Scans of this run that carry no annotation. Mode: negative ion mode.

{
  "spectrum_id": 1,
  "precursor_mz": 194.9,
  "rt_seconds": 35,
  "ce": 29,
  "peakList": [[96.7, 100]]
}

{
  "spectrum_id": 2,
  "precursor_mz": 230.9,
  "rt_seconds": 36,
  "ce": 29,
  "peakList": [[96.8, 100], [132.7, 19]]
}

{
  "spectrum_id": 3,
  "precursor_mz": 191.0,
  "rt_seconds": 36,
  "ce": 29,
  "peakList": [[110.8, 100], [172.8, 32]]
}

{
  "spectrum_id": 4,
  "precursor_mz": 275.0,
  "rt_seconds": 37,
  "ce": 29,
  "peakList": [[114.8, 9], [157.8, 26], [158.8, 100], [159.8, 5], [256.9, 5]]
}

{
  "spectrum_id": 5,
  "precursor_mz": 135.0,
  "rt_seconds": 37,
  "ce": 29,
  "peakList": [[74.9, 1], [88.9, 2], [115.8, 7], [117.0, 6], [134.9, 100]]
}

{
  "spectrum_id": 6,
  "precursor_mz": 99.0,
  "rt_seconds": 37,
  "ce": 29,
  "peakList": [[54.8, 2], [98.9, 100]]
}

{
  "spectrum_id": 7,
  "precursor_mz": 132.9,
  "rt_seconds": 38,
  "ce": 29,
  "peakList": [[87.8, 3], [113.9, 2], [114.8, 23], [132.8, 100]]
}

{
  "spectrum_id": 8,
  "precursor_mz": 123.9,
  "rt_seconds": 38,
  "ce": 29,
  "peakList": [[61.7, 100], [79.1, 16], [79.8, 62], [123.8, 8]]
}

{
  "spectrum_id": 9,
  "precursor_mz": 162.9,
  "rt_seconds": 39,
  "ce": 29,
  "peakList": [[61.8, 51], [117.8, 100], [118.9, 4], [162.7, 95]]
}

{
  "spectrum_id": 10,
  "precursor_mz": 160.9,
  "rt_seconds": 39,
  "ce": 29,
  "peakList": [[116.6, 100]]
}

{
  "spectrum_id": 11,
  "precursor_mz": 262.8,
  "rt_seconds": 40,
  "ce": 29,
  "peakList": [[161.9, 33], [162.9, 100], [199.8, 13], [200.8, 3], [217.1, 22], [217.8, 75], [218.7, 96], [243.7, 13], [244.8, 11]]
}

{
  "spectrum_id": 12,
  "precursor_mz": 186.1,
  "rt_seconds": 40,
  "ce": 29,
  "peakList": [[88.9, 7], [89.8, 8], [90.9, 22], [91.8, 33], [92.9, 31], [115.9, 18], [117.0, 17], [121.9, 15], [122.9, 17], [124.0, 74], [125.0, 10], [134.9, 12], [135.9, 10], [145.8, 11], [146.9, 52], [147.9, 57], [149.0, 19], [153.9, 7], [155.0, 12], [165.9, 31], [166.9, 100], [168.0, 70]]
}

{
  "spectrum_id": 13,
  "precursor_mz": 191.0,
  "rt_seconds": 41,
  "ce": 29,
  "peakList": [[128.7, 100], [146.7, 9]]
}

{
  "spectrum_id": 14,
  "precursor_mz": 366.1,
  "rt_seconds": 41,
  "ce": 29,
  "peakList": [[142.8, 3], [160.7, 5], [178.8, 100], [185.0, 8], [186.0, 24], [276.0, 16], [277.0, 6], [306.0, 4]]
}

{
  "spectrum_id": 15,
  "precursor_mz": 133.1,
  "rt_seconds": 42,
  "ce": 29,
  "peakList": [[87.9, 1], [114.8, 22], [132.9, 100]]
}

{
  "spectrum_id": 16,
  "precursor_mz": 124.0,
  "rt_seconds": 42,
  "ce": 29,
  "peakList": [[61.1, 4], [61.8, 100], [79.6, 81], [91.8, 6], [104.0, 8], [104.9, 14], [105.9, 3], [123.9, 12]]
}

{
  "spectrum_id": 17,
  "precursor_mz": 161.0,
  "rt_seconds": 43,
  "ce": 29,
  "peakList": [[116.9, 100]]
}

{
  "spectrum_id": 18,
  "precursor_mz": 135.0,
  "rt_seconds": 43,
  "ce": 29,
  "peakList": [[74.7, 5], [88.8, 8], [90.8, 28], [115.8, 5], [116.7, 17], [134.8, 100]]
}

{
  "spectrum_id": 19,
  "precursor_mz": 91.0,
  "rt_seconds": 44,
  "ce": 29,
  "peakList": [[70.8, 1], [88.7, 2], [90.8, 100]]
}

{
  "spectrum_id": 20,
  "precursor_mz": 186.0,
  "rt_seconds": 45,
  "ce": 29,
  "peakList": [[90.8, 25], [91.7, 26], [92.8, 17], [100.8, 13], [115.8, 14], [116.9, 13], [121.9, 14], [122.9, 14], [124.0, 48], [124.9, 10], [134.8, 11], [135.9, 6], [140.9, 12], [145.9, 14], [146.9, 45], [147.9, 40], [148.9, 12], [154.9, 8], [165.8, 39], [167.0, 100], [167.9, 91], [168.9, 10]]
}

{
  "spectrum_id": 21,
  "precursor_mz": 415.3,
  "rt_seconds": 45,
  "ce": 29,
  "peakList": [[124.9, 10], [130.8, 11], [142.9, 32], [148.9, 4], [161.0, 30], [167.0, 4], [178.9, 100], [179.9, 5], [221.1, 21], [235.0, 87], [236.1, 9], [253.0, 66], [254.1, 6], [263.0, 28], [280.9, 5], [287.0, 39], [288.1, 6], [305.2, 47], [306.1, 4], [323.2, 21], [397.2, 32], [398.2, 4]]
}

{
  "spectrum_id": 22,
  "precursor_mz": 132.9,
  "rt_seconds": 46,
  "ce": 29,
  "peakList": [[86.8, 1], [87.7, 1], [88.7, 2], [114.7, 29], [132.8, 100]]
}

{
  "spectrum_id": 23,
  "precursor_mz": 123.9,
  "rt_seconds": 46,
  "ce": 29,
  "peakList": [[61.8, 100], [78.5, 4], [79.6, 68], [104.8, 3], [123.9, 6]]
}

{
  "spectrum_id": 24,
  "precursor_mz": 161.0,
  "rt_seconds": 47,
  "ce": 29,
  "peakList": [[116.7, 100], [129.7, 3], [160.7, 4]]
}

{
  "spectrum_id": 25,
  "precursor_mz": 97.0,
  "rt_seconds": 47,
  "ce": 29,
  "peakList": [[52.7, 2], [96.7, 100]]
}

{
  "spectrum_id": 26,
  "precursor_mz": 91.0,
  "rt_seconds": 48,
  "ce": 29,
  "peakList": [[59.9, 1], [60.9, 1], [70.9, 1], [71.9, 1], [88.9, 1], [90.7, 100]]
}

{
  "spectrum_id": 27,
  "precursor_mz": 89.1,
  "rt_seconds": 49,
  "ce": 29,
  "peakList": [[87.7, 29], [88.7, 100]]
}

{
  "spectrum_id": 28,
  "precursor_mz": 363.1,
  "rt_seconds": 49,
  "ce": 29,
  "peakList": [[243.0, 100], [272.9, 17], [302.3, 11], [302.9, 99]]
}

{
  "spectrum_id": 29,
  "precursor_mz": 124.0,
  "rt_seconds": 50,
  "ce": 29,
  "peakList": [[61.6, 100], [79.1, 20], [79.8, 59], [103.8, 4], [104.8, 7], [123.8, 11]]
}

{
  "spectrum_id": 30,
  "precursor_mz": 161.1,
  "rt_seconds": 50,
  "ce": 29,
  "peakList": [[116.7, 100], [130.9, 4]]
}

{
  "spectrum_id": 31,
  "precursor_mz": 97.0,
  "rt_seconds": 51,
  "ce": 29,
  "peakList": [[52.7, 3], [96.7, 100]]
}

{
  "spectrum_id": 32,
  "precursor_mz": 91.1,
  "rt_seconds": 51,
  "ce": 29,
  "peakList": [[70.9, 100]]
}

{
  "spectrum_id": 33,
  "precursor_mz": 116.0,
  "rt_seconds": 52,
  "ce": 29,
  "peakList": [[87.9, 1], [115.8, 100]]
}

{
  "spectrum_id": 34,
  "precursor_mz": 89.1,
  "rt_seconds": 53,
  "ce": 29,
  "peakList": [[58.9, 1], [88.7, 100]]
}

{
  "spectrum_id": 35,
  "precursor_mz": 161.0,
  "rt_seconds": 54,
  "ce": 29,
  "peakList": [[116.8, 100], [130.9, 5], [160.7, 3]]
}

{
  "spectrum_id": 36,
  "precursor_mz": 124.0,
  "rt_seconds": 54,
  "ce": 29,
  "peakList": [[61.8, 100], [78.5, 4], [79.5, 81], [91.7, 5], [104.1, 6], [104.9, 9], [106.0, 3], [123.9, 12]]
}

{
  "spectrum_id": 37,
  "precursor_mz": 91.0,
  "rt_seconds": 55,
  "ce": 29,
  "peakList": [[71.0, 1], [71.9, 1], [90.7, 100]]
}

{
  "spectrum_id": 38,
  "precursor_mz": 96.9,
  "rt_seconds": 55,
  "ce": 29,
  "peakList": [[52.7, 3], [96.7, 100]]
}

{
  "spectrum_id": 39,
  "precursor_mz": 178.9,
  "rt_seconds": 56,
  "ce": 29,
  "peakList": [[86.6, 3], [88.7, 16], [112.9, 6], [118.8, 17], [130.8, 7], [133.9, 5], [134.8, 100], [142.8, 36], [148.8, 7], [160.8, 48]]
}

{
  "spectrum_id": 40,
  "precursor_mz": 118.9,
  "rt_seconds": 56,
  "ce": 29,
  "peakList": [[58.7, 5], [62.6, 2], [70.7, 3], [73.9, 16], [74.9, 19], [89.1, 1], [89.8, 3], [91.0, 1], [99.6, 4], [100.8, 21], [118.9, 100]]
}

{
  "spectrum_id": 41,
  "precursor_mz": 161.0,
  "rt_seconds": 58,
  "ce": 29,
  "peakList": [[72.8, 3], [88.8, 5], [96.9, 3], [100.9, 5], [112.9, 4], [116.7, 100], [130.9, 8], [132.9, 5], [143.0, 3], [161.0, 4]]
}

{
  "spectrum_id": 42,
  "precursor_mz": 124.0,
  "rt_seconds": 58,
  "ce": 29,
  "peakList": [[61.6, 100], [79.0, 12], [79.7, 52], [91.8, 5], [105.0, 10], [123.8, 13]]
}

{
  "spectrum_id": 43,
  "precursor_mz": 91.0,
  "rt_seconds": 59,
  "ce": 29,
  "peakList": [[71.9, 1], [73.0, 1], [90.8, 100]]
}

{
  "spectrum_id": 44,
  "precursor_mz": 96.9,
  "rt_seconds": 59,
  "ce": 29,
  "peakList": [[52.7, 3], [96.7, 100]]
}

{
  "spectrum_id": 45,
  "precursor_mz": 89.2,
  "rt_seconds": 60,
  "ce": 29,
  "peakList": [[58.9, 16], [70.8, 100]]
}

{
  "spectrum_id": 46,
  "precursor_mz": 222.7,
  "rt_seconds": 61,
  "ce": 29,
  "peakList": [[100.9, 7], [112.7, 4], [159.0, 4], [160.8, 100], [162.9, 40], [178.2, 3], [178.9, 62], [181.1, 75], [204.8, 7], [223.0, 6]]
}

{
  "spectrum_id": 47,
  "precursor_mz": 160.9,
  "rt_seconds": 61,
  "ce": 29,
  "peakList": [[72.7, 5], [88.8, 4], [96.9, 4], [100.8, 9], [113.0, 3], [116.6, 100], [130.9, 13], [132.8, 6], [142.7, 5], [160.7, 5]]
}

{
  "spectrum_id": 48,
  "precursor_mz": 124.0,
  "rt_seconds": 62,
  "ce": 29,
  "peakList": [[61.6, 100], [79.0, 9], [79.7, 69], [92.7, 5], [103.8, 6], [104.9, 11], [105.7, 6], [123.7, 24]]
}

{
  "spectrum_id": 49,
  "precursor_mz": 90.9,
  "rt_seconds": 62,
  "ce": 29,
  "peakList": [[71.0, 1], [90.7, 100]]
}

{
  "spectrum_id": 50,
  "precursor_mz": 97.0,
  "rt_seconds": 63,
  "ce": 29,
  "peakList": [[52.8, 4], [96.8, 100]]
}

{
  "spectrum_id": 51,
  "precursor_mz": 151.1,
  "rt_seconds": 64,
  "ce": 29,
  "peakList": [[99.8, 3], [150.9, 100]]
}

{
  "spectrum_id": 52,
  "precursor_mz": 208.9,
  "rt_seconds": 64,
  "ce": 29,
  "peakList": [[190.9, 93], [208.8, 100]]
}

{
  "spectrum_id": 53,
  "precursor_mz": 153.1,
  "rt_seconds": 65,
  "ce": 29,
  "peakList": [[50.9, 25], [51.8, 49], [99.9, 15], [100.9, 13], [152.9, 100]]
}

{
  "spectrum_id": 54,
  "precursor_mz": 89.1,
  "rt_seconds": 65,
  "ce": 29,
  "peakList": [[71.0, 1], [86.0, 1], [88.7, 100]]
}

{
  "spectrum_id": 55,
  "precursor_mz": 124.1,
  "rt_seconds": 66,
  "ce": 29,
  "peakList": [[60.8, 3], [61.8, 100], [79.6, 93], [103.9, 3], [104.9, 15], [123.8, 27]]
}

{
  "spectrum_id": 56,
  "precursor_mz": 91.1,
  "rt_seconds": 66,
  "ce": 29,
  "peakList": [[59.9, 1], [73.0, 1], [90.7, 100]]
}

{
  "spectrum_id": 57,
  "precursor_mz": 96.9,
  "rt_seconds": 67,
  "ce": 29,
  "peakList": [[52.8, 3], [96.8, 100]]
}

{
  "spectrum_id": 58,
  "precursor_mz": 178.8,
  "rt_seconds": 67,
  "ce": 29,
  "peakList": [[88.9, 9], [118.9, 8], [130.9, 4], [134.7, 100], [135.9, 3], [142.9, 17], [149.0, 4], [160.9, 29], [178.9, 5]]
}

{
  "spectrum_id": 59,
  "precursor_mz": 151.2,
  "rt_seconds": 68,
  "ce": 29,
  "peakList": [[50.8, 2], [88.7, 1], [98.7, 1], [99.7, 17], [100.8, 2], [106.9, 2], [108.1, 1], [118.9, 3], [121.9, 5], [122.9, 1], [130.9, 1], [131.9, 2], [132.9, 9], [134.0, 1], [135.9, 4], [150.9, 100]]
}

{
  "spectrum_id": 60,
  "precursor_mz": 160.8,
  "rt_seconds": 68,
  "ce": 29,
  "peakList": [[58.7, 3], [72.7, 4], [88.8, 5], [96.8, 6], [100.9, 9], [112.8, 4], [116.7, 100], [130.9, 10], [132.9, 8], [142.8, 4], [160.9, 6]]
}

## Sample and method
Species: Nicotiana tabacum
Strain: White Burley
Method: LC-MS negative ion mode, Thermo LTQ
Material: leaf
Data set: M-CMV infected Nicotiana tabacum
